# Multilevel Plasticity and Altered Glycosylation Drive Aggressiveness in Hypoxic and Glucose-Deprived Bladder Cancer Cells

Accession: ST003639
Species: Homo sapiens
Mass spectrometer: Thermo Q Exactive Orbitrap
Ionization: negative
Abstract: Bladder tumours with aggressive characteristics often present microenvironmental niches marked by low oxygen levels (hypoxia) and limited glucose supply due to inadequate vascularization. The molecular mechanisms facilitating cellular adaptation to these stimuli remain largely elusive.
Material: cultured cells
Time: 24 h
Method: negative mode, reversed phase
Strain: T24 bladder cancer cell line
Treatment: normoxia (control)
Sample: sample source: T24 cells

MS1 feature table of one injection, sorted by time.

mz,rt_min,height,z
359.815,4.66,5.1e4,-
324.847,4.69,1.5e5,-
276.898,4.69,9.6e4,-
144.943,4.71,4.7e5,-
450.846,4.71,3.4e5,-
147.941,4.71,1.8e5,-
387.860,4.71,9.8e4,-
316.816,4.71,8.1e4,-
346.057,4.71,6.5e4,-
157.863,4.71,6.4e4,-
257.955,4.71,6.3e4,-
226.862,4.71,6.2e4,-
293.905,4.73,2.1e5,-
343.822,4.73,1.4e5,-
127.112,4.73,9.7e4,-
254.942,4.73,9.7e4,-
214.891,4.73,9.5e4,-
180.989,4.73,7.8e4,-
333.793,4.73,7.0e4,-
323.030,4.73,6.5e4,-
100.953,4.75,9.9e4,-
338.920,4.75,9.6e4,-
430.246,4.77,7.8e4,-
376.852,4.77,6.3e4,-
344.863,4.77,6.0e4,-
392.849,4.77,5.9e4,-
296.884,4.77,5.7e4,-
313.822,4.77,5.4e4,-
176.961,4.79,1.8e5,-
342.825,4.79,1.5e5,-
192.933,4.79,1.4e5,-
316.870,4.79,7.2e4,-
148.942,4.79,7.1e4,-
322.918,4.79,7.0e4,-
258.917,4.82,4.1e5,-
359.995,4.82,1.5e5,-
375.817,4.82,7.0e4,-
353.871,4.82,6.6e4,-
212.958,4.82,6.6e4,-
229.145,4.84,3.1e5,-
147.938,4.84,1.7e5,-
369.843,4.84,1.1e5,-
232.915,4.84,1.1e5,-
534.806,4.84,1.0e5,-
518.833,4.84,8.6e4,-
305.911,4.84,8.3e4,-
296.831,4.84,8.0e4,-
159.066,4.84,7.5e4,-
362.875,4.84,6.2e4,-
482.812,4.84,6.1e4,-
296.983,4.84,6.1e4,-
455.793,4.84,6.0e4,-
332.796,4.84,5.9e4,-
335.863,4.86,3.4e5,-
449.849,4.86,8.2e4,-
285.909,4.86,6.6e4,-
370.870,4.88,5.5e5,-
330.808,4.88,1.5e5,-
400.272,4.88,9.7e4,-
305.919,4.88,9.2e4,-
190.935,4.88,8.4e4,-
352.871,4.88,8.2e4,-
381.055,4.88,8.1e4,-
483.808,4.90,1.3e5,-
397.028,4.90,1.1e5,-
198.908,4.90,8.5e4,-
169.874,4.90,7.5e4,-
176.969,4.90,6.9e4,-
299.836,4.90,6.0e4,-
256.193,4.93,2.8e5,-
434.869,4.93,1.8e5,-
252.904,4.93,1.0e5,-
337.893,4.93,8.7e4,-
187.929,4.93,7.7e4,-
290.862,4.93,7.6e4,-
187.869,4.93,7.5e4,-
357.827,4.95,1.1e5,-
217.878,4.95,1.1e5,-
196.926,4.95,1.1e5,-
193.911,4.95,7.7e4,-
197.020,4.97,1.9e5,-
354.868,4.97,1.8e5,-
358.974,4.97,7.0e4,-
338.890,4.99,1.5e5,-
241.145,4.99,9.7e4,-
165.939,4.99,8.7e4,-
175.017,4.99,8.1e4,-
321.874,4.99,7.1e4,-
224.980,5.01,1.4e5,-
137.909,5.01,9.8e4,-
360.842,5.01,9.5e4,-
281.856,5.01,8.2e4,-
197.964,5.01,7.2e4,-
211.098,5.01,5.8e4,-
242.909,5.04,1.2e5,-
248.016,5.04,1.1e5,-
127.112,5.04,9.7e4,-
146.944,5.04,8.5e4,-
249.870,5.04,7.8e4,-
208.917,5.04,6.0e4,-
194.956,5.04,5.9e4,-
139.112,5.06,2.3e5,-
176.961,5.06,1.9e5,-
196.921,5.06,1.5e5,-
226.971,5.06,1.1e5,-
132.991,5.06,6.6e4,-
215.165,5.08,1.5e5,-
438.858,5.08,9.9e4,-
99.008,5.08,7.4e4,-
371.870,5.08,6.6e4,-
354.892,5.10,2.0e5,-
179.071,5.10,1.4e5,-
367.013,5.10,9.6e4,-
213.150,5.10,8.5e4,-
159.869,5.10,7.4e4,-
344.864,5.10,7.1e4,-
321.906,5.12,3.8e5,-
241.911,5.12,2.5e5,-
191.929,5.12,1.5e5,-
214.890,5.12,9.8e4,-
454.822,5.12,9.0e4,-
311.860,5.12,7.2e4,-
163.951,5.12,6.5e4,-
176.969,5.12,6.3e4,-
227.129,5.14,2.6e5,-
324.865,5.14,1.4e5,-
440.817,5.14,1.3e5,-
115.076,5.14,7.7e4,-
418.896,5.14,7.7e4,-
389.893,5.14,7.4e4,-
195.939,5.14,7.3e4,-
129.019,5.14,6.3e4,-
172.958,5.17,5.1e5,-
297.172,5.17,3.7e5,-
327.849,5.17,2.4e5,-
150.915,5.17,8.8e4,-
235.171,5.17,6.8e4,-
341.837,5.17,6.3e4,-
199.134,5.19,1.4e5,-
192.950,5.19,8.5e4,-
246.887,5.19,6.2e4,-
322.918,5.19,6.2e4,-
414.288,5.21,2.7e5,-
226.913,5.21,1.1e5,-
197.964,5.21,8.5e4,-
103.039,5.21,8.5e4,-
296.884,5.21,6.7e4,-
614.228,5.23,5.1e5,-
424.248,5.23,4.4e5,-
552.258,5.23,3.6e5,-
476.237,5.23,3.3e5,1
187.134,5.23,2.8e5,-
216.884,5.23,1.4e5,-
629.205,5.23,1.4e5,-
601.183,5.23,1.1e5,-
714.154,5.23,9.7e4,-
159.066,5.23,8.5e4,-
536.229,5.23,8.0e4,-
149.887,5.23,6.4e4,-
316.870,5.23,5.9e4,-
157.863,5.23,5.8e4,-
174.964,5.25,1.1e5,-
243.904,5.25,1.0e5,-
149.912,5.25,7.5e4,-
242.177,5.25,6.7e4,-
166.891,5.27,2.0e5,-
151.904,5.27,1.5e5,-
369.873,5.27,9.9e4,-
321.890,5.30,1.8e5,-
214.891,5.30,1.1e5,-
211.134,5.30,1.0e5,-
277.916,5.30,8.4e4,-
166.051,5.32,2.6e5,-
187.929,5.32,9.3e4,-
177.966,5.32,8.5e4,-
318.907,5.32,8.0e4,-
309.862,5.34,1.2e5,-
387.843,5.34,7.6e4,-
312.914,5.34,7.1e4,-
225.927,5.36,4.9e5,-
187.869,5.38,9.3e4,-
310.932,5.38,5.8e4,-
298.944,5.41,2.1e5,-
306.774,5.41,1.0e5,-
243.161,5.43,5.7e5,-
604.199,5.43,3.1e5,-
275.907,5.43,2.6e5,-
198.890,5.43,2.5e5,-
297.839,5.43,1.7e5,-
682.217,5.43,1.5e5,-
143.909,5.43,1.3e5,-
248.888,5.43,1.3e5,-
680.183,5.43,1.2e5,-
178.920,5.43,9.6e4,-
169.907,5.43,7.9e4,-
217.099,5.43,7.8e4,-
310.903,5.43,7.7e4,-
132.991,5.43,6.9e4,-
601.184,5.45,6.1e5,1
629.204,5.45,6.1e5,-
